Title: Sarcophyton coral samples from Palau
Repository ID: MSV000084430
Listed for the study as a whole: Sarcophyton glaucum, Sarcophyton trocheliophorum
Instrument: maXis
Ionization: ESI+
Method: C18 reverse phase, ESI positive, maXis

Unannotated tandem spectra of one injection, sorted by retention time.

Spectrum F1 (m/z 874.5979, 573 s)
TALL, 40-100%: 207.978; 874.598. MEDIUM, 10-40%: 667.602; 668.604; 689.587; 787.564. SHORT, 0-10%: 85.067; 99.084; 120.937; 155.154; 184.050; 208.979; 284.796; 429.271; 665.590; 685.611; 686.620; 690.586; 707.595; 788.567; 872.577; 872.663.

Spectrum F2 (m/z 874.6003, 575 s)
TALL, 40-100%: 207.978. MEDIUM, 10-40%: 667.602; 668.609; 689.587; 874.596. SHORT, 0-10%: 71.049; 85.067; 99.083; 120.936; 184.053; 184.867; 429.267; 665.590; 685.621; 686.620; 687.611; 690.587; 787.567; 788.568; 813.574; 872.585; 872.663.

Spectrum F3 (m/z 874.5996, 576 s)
TALL, 40-100%: 207.977. MEDIUM, 10-40%: 667.602; 668.610; 689.584; 787.566; 874.596. SHORT, 0-10%: 85.066; 120.937; 184.049; 208.981; 665.592; 666.594; 685.627; 686.622; 690.596; 707.608; 785.554; 788.578; 789.565; 814.587; 872.577; 872.659.

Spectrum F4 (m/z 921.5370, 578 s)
TALL, 40-100%: 625.221; 626.224; 643.231. MEDIUM, 10-40%: 627.220; 644.234; 645.229; 921.534. SHORT, 0-10%: 207.980; 305.966; 565.196; 583.214; 585.210; 593.197; 595.193; 628.229; 642.224; 646.232; 903.527; 904.531; 905.531; 906.525; 919.563.

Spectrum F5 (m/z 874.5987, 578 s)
TALL, 40-100%: 207.979. MEDIUM, 10-40%: 667.603; 668.611; 787.566; 874.598. SHORT, 0-10%: 85.065; 120.936; 208.981; 429.268; 665.593; 666.597; 669.615; 686.621; 687.615; 689.585; 690.584; 788.569; 813.574; 813.597; 814.599; 872.586; 872.661.

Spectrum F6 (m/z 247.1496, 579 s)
TALL, 40-100%: 124.058. MEDIUM, 10-40%: 107.028; 148.060. SHORT, 0-10%: 68.997; 83.024; 96.907; 119.054; 125.057; 165.089; 192.102; 203.985.

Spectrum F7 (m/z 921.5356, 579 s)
TALL, 40-100%: 625.222; 626.224. MEDIUM, 10-40%: 627.220; 628.226; 642.225; 643.233; 644.233; 645.231; 921.535. SHORT, 0-10%: 284.801; 583.212; 584.205; 593.197; 594.199; 629.226; 646.235; 903.524; 904.535; 905.521; 906.526; 918.564; 919.576.

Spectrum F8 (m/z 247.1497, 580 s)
TALL, 40-100%: 124.057. MEDIUM, 10-40%: 107.029; 148.060. SHORT, 0-10%: 80.913; 145.939; 165.085; 186.080; 200.047; 206.116.

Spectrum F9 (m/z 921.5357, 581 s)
TALL, 40-100%: 625.221; 626.225; 643.231. MEDIUM, 10-40%: 627.221; 642.224; 644.235; 645.230; 904.533; 921.535. SHORT, 0-10%: 565.198; 567.196; 583.208; 593.194; 594.197; 628.220; 646.240; 831.539; 903.525; 905.524; 906.532; 918.566; 919.567.

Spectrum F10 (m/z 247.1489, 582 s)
TALL, 40-100%: 124.058. MEDIUM, 10-40%: 107.028; 148.061. SHORT, 0-10%: 165.089; 166.087; 189.090; 228.213.

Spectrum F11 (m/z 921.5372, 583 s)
TALL, 40-100%: 625.220; 626.226. MEDIUM, 10-40%: 627.221; 628.224; 643.232; 644.234; 645.229; 921.536. SHORT, 0-10%: 305.965; 565.198; 583.211; 584.218; 593.193; 594.197; 595.196; 642.225; 646.232; 903.527; 904.531; 905.526; 906.528; 918.560.

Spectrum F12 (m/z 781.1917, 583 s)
TALL, 40-100%: 781.193. SHORT, 0-10%: 146.954; 168.054; 184.051; 216.903; 226.932; 281.041; 284.799; 299.049; 355.060; 356.057; 357.058; 359.055; 361.015; 369.340; 373.088; 374.086; 431.079; 445.113; 723.535; 724.540; 778.655.

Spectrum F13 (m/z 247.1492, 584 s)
TALL, 40-100%: 124.058. MEDIUM, 10-40%: 107.029; 148.061; 165.089. SHORT, 0-10%: 83.022; 125.060; 189.096.

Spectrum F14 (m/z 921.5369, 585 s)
TALL, 40-100%: 625.221; 643.233. MEDIUM, 10-40%: 626.226; 627.222; 628.223; 644.235; 645.232; 921.539. SHORT, 0-10%: 305.968; 565.206; 583.206; 584.206; 593.198; 594.196; 629.220; 642.225; 646.235; 903.524; 904.528; 905.520; 906.526; 918.564.

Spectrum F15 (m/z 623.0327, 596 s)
TALL, 40-100%: 540.004; 623.032. MEDIUM, 10-40%: 393.964; 413.968; 415.964; 455.982; 475.987; 477.985; 558.015. SHORT, 0-10%: 289.929; 290.912; 331.944; 351.949; 353.946; 373.956; 391.965; 457.977; 541.007.

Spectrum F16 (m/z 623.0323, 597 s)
TALL, 40-100%: 540.004; 623.032. MEDIUM, 10-40%: 331.944; 393.963; 415.964; 455.982; 475.990; 477.985; 558.015. SHORT, 0-10%: 289.930; 333.936; 351.950; 353.945; 373.957; 413.968; 457.978; 541.008.

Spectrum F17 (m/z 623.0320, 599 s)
TALL, 40-100%: 540.005; 623.032. MEDIUM, 10-40%: 331.942; 351.951; 393.962; 413.970; 415.965; 455.981; 475.989; 477.986; 558.014. SHORT, 0-10%: 125.963; 269.922; 289.930; 290.914; 333.938; 373.956; 395.958; 457.978; 541.007; 559.016.

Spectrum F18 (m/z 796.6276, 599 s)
TALL, 40-100%: 184.050. MEDIUM, 10-40%: 796.623. SHORT, 0-10%: 124.971; 185.054; 190.882; 371.245; 794.623.

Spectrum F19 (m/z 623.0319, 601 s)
TALL, 40-100%: 540.004; 623.032. MEDIUM, 10-40%: 331.942; 393.964; 413.970; 415.965; 455.982; 475.991; 477.986; 541.007; 558.016. SHORT, 0-10%: 269.926; 287.933; 289.929; 290.914; 311.939; 329.945; 351.950; 353.942; 457.979; 478.986.

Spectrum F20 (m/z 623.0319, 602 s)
TALL, 40-100%: 540.004; 623.031. MEDIUM, 10-40%: 393.963; 413.969; 415.967; 455.984; 475.990; 477.984; 558.015. SHORT, 0-10%: 289.929; 331.942; 351.949; 352.932; 353.945; 373.957; 457.977; 541.004.

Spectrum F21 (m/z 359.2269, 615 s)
TALL, 40-100%: 359.230. MEDIUM, 10-40%: 184.865; 357.189. SHORT, 0-10%: 90.943; 119.056; 131.059; 158.082; 357.147.

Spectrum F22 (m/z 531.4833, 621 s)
TALL, 40-100%: 531.485. MEDIUM, 10-40%: 158.938; 226.934. SHORT, 0-10%: 90.943; 91.945; 156.966; 175.009; 197.037; 304.100; 363.205; 529.309.

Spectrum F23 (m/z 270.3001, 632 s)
TALL, 40-100%: 270.301. MEDIUM, 10-40%: 186.199; 226.238. SHORT, 0-10%: 70.036; 102.097; 132.956; 184.184; 187.205; 204.039; 227.239; 254.231.

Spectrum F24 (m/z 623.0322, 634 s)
TALL, 40-100%: 540.002; 623.032. MEDIUM, 10-40%: 331.942; 393.960; 413.969; 415.964; 455.985; 475.989; 477.983; 558.014. SHORT, 0-10%: 269.922; 290.912; 291.923; 333.937; 351.951; 352.932; 353.943; 373.955; 395.958; 457.981; 478.980; 541.005.

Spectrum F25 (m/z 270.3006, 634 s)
TALL, 40-100%: 186.200; 270.300. MEDIUM, 10-40%: 226.236. SHORT, 0-10%: 97.068; 157.078; 204.038; 230.121.

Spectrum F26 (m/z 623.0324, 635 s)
TALL, 40-100%: 540.002; 623.031. MEDIUM, 10-40%: 393.964; 413.967; 455.985; 475.987; 477.984; 558.017. SHORT, 0-10%: 125.961; 269.921; 289.928; 290.913; 291.927; 331.944; 395.961; 415.966; 457.979; 478.982; 541.007; 559.012.

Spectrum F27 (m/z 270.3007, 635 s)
TALL, 40-100%: 270.300. MEDIUM, 10-40%: 186.199; 226.235. SHORT, 0-10%: 102.096; 128.112; 184.182; 197.060.

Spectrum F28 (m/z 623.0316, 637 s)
TALL, 40-100%: 540.005; 623.031. MEDIUM, 10-40%: 393.961; 413.971; 415.968; 455.982; 475.987; 477.983; 558.015. SHORT, 0-10%: 216.901; 269.918; 289.928; 289.988; 291.930; 331.943; 333.939; 351.951; 353.946; 457.981; 478.979; 541.002; 559.018.

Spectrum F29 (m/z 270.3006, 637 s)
TALL, 40-100%: 186.199; 270.300. MEDIUM, 10-40%: 226.235. SHORT, 0-10%: 95.053; 102.093; 148.060; 184.183; 227.238.

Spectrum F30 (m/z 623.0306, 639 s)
TALL, 40-100%: 540.005; 623.031. MEDIUM, 10-40%: 393.964; 415.966; 455.989; 475.990; 477.980; 541.006; 558.016. SHORT, 0-10%: 158.941; 216.904; 245.921; 331.947; 333.938; 351.952; 354.938; 394.962; 413.966; 457.976; 478.984; 559.013; 620.702.

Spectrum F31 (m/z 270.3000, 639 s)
TALL, 40-100%: 270.301. MEDIUM, 10-40%: 186.199; 226.233. SHORT, 0-10%: 102.094; 187.199; 204.041; 230.119; 268.246.

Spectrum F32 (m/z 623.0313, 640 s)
TALL, 40-100%: 540.003; 623.034. MEDIUM, 10-40%: 351.950; 393.962; 413.967; 415.963; 455.981; 475.990; 477.986; 558.014. SHORT, 0-10%: 216.904; 274.915; 289.930; 290.914; 331.939; 333.944; 373.951; 540.999.

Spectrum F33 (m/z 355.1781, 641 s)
TALL, 40-100%: 355.178. MEDIUM, 10-40%: 80.911; 158.939. SHORT, 0-10%: 90.942; 149.070; 217.065; 353.212.

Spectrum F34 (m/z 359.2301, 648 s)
TALL, 40-100%: 359.228. MEDIUM, 10-40%: 90.943; 357.193. SHORT, 0-10%: 109.031; 115.934; 158.938; 315.181.

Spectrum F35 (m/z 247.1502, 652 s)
TALL, 40-100%: 124.057. MEDIUM, 10-40%: 135.945; 148.059. SHORT, 0-10%: 107.028; 143.932; 145.939; 148.086; 153.956.

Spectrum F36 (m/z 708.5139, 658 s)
TALL, 40-100%: 495.264; 551.329; 552.328; 607.392; 608.393; 663.454. MEDIUM, 10-40%: 439.192; 496.264; 664.455. SHORT, 0-10%: 158.938; 200.929; 226.933; 335.205; 336.920; 383.132; 437.862; 440.191; 441.192; 497.262; 553.327; 609.398; 665.461.

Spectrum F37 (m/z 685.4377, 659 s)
TALL, 40-100%: 685.438.

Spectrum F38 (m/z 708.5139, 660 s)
TALL, 40-100%: 495.263; 551.326; 607.391; 608.394; 663.456. MEDIUM, 10-40%: 439.197; 496.265; 552.331; 609.397; 664.460. SHORT, 0-10%: 383.128; 440.200; 497.268; 553.331; 665.466; 708.513.

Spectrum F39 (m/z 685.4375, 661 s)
TALL, 40-100%: 685.437.

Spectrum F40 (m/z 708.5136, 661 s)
TALL, 40-100%: 495.263; 551.327; 552.330; 607.390; 608.394; 663.455. MEDIUM, 10-40%: 439.197; 496.266; 664.458. SHORT, 0-10%: 383.131; 440.201; 497.270; 553.334; 609.397; 665.461.

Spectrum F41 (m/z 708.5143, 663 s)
TALL, 40-100%: 495.263; 551.327; 607.391; 663.456. MEDIUM, 10-40%: 439.197; 496.267; 552.331; 608.395; 664.458. SHORT, 0-10%: 383.132; 440.198; 497.270; 553.334; 609.398; 665.461.

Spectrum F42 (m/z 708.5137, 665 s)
TALL, 40-100%: 495.261; 551.326; 607.392; 663.454. MEDIUM, 10-40%: 439.195; 496.266; 552.326; 608.393; 664.458; 665.461. SHORT, 0-10%: 158.940; 200.930; 216.902; 226.933; 383.132; 437.187; 440.200; 497.270; 553.333; 609.395; 610.402.

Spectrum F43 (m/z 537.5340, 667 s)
TALL, 40-100%: 282.265. MEDIUM, 10-40%: 281.281; 283.268; 299.292. SHORT, 0-10%: 300.296; 537.533.

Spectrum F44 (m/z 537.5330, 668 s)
TALL, 40-100%: 282.265. MEDIUM, 10-40%: 281.281; 283.268; 299.292. SHORT, 0-10%: 284.272; 300.300; 537.531.

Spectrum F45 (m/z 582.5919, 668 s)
TALL, 40-100%: 282.265; 299.292. MEDIUM, 10-40%: 281.281; 283.268; 300.295; 537.532. SHORT, 0-10%: 538.539; 580.636.

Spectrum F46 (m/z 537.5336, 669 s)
TALL, 40-100%: 282.265. MEDIUM, 10-40%: 281.281; 283.266; 299.294. SHORT, 0-10%: 284.273; 300.297; 537.533.

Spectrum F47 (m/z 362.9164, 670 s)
TALL, 40-100%: 90.942; 158.938; 361.227. MEDIUM, 10-40%: 160.994; 226.933; 360.230; 361.139. SHORT, 0-10%: 145.038; 227.160; 305.147.

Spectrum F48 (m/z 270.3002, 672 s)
TALL, 40-100%: 270.301. MEDIUM, 10-40%: 186.200; 226.236. SHORT, 0-10%: 83.049; 102.097; 184.190; 187.204; 197.075; 230.123; 268.245.

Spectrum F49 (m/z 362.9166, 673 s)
TALL, 40-100%: 90.942; 158.940. MEDIUM, 10-40%: 226.932; 360.232; 361.135; 361.185; 361.224. SHORT, 0-10%: 189.026; 293.126; 307.330; 319.037.

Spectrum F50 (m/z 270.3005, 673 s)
TALL, 40-100%: 270.301. MEDIUM, 10-40%: 186.199; 226.236. SHORT, 0-10%: 83.050; 85.067; 102.093; 111.084; 184.182; 185.186; 187.203; 204.042; 228.240; 240.087.

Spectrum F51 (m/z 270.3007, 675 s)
TALL, 40-100%: 270.301. MEDIUM, 10-40%: 186.199; 226.233. SHORT, 0-10%: 69.032; 102.094; 142.135; 157.068; 184.183; 186.042; 204.036; 214.161; 227.153; 268.248.

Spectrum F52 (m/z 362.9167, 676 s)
TALL, 40-100%: 90.942; 158.939; 226.931. MEDIUM, 10-40%: 360.234; 361.190; 361.224. SHORT, 0-10%: 119.056; 159.943; 177.062; 207.115; 249.085; 299.183; 305.159; 323.181; 361.136.

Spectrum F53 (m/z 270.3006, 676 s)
TALL, 40-100%: 270.300. MEDIUM, 10-40%: 186.200; 226.234. SHORT, 0-10%: 100.076; 111.088; 114.094; 172.064; 187.202; 204.042; 268.246.

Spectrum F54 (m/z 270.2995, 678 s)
TALL, 40-100%: 186.199; 270.300. MEDIUM, 10-40%: 226.234. SHORT, 0-10%: 69.035; 97.067; 100.081; 102.095; 142.130; 159.090; 184.185; 187.201; 227.236; 254.225; 268.249.

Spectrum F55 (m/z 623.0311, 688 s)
TALL, 40-100%: 540.004; 623.033. MEDIUM, 10-40%: 413.973; 455.984; 475.988; 477.982; 558.014; 621.413. SHORT, 0-10%: 289.933; 300.308; 309.935; 329.945; 331.940; 351.948; 352.933; 353.944; 373.956; 393.963; 395.953; 415.968; 478.976; 541.012.

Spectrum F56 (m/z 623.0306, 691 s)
TALL, 40-100%: 540.004; 623.033. MEDIUM, 10-40%: 393.964; 413.971; 415.964; 475.988; 477.983; 558.015. SHORT, 0-10%: 125.963; 290.915; 331.944; 333.940; 351.947; 353.951; 391.968; 395.962; 414.945; 455.981; 457.982; 540.991; 620.701; 621.431.

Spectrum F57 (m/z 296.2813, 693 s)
TALL, 40-100%: 90.942; 254.267. MEDIUM, 10-40%: 158.939; 179.045; 296.283. SHORT, 0-10%: 83.048; 186.201; 226.931; 255.269.

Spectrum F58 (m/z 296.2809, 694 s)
TALL, 40-100%: 90.942. MEDIUM, 10-40%: 158.939; 226.934; 254.269; 296.280. SHORT, 0-10%: 151.120; 180.047; 186.199.

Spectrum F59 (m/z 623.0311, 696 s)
TALL, 40-100%: 540.002; 623.031. MEDIUM, 10-40%: 393.961; 415.974; 455.982; 475.984; 477.981; 558.010. SHORT, 0-10%: 226.933; 245.920; 269.924; 289.930; 291.932; 331.937; 351.944; 353.942; 354.929; 413.973; 541.005; 559.026; 620.703; 621.410.

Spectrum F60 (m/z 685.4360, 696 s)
TALL, 40-100%: 685.438. SHORT, 0-10%: 158.938; 226.933; 277.090; 349.045; 355.182.

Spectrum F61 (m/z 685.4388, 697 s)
TALL, 40-100%: 685.439. SHORT, 0-10%: 158.939; 226.935; 277.093; 279.104; 381.199.

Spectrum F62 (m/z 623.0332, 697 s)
TALL, 40-100%: 477.985; 540.004; 623.032. MEDIUM, 10-40%: 311.937; 393.961; 413.967; 415.961; 455.980; 475.989; 541.011; 558.011. SHORT, 0-10%: 125.963; 158.936; 216.904; 274.914; 289.933; 291.930; 300.321; 331.937; 351.947; 559.508; 621.419.

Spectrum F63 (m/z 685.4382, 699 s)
TALL, 40-100%: 685.438. MEDIUM, 10-40%: 226.933. SHORT, 0-10%: 90.942; 158.940; 243.928; 277.090; 344.211; 368.979.
